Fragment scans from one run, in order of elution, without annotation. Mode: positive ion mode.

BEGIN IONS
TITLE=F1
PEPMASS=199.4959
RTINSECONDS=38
136.0013 56
148.9966 66
149.9977 11
154.0112 29
157.9388 20
167.0070 37
176.0074 100
177.0087 11
194.0181 25
194.9256 12
END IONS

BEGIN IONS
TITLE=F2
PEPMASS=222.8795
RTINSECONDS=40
163.0866 7
164.9208 100
177.1021 9
179.0809 6
179.1172 5
181.9784 9
199.9886 6
205.0974 41
205.1338 22
206.0804 5
END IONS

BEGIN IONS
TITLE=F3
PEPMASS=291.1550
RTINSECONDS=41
229.1344 2
231.1142 2
245.1301 3
247.1085 2
247.1437 3
259.1156 100
273.0884 2
273.1242 9
273.1609 3
274.1445 3
END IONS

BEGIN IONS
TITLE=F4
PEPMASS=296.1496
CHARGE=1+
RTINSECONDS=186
149.0965 16
162.1030 10
165.0914 16
191.1069 10
192.1021 10
208.1336 10
250.1443 27
278.1033 10
279.1341 10
296.1530 100
END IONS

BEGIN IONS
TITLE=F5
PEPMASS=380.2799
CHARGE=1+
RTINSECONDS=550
119.0857 57
285.1488 66
299.1282 56
303.1591 54
317.1753 66
331.1536 90
331.1913 73
345.1693 83
345.2069 93
363.1803 100
END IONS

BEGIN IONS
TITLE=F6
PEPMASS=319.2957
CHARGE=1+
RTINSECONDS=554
81.0701 3
95.0856 4
109.1013 3
113.0598 19
114.0632 11
175.1484 3
210.1855 15
225.1852 3
242.2118 100
255.2433 8
END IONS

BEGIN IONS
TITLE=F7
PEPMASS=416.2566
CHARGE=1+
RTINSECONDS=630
117.0700 69
129.0700 76
131.0857 84
143.0857 64
149.0962 100
157.1013 73
169.1013 75
183.1172 75
201.0311 90
371.1985 70
END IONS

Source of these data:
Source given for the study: Ocean Environmental Samples
Mass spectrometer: Q Exactive
Study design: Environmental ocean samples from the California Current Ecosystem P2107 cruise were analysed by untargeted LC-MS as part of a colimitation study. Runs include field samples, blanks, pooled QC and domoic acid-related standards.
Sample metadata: method: Q Exactive
Study: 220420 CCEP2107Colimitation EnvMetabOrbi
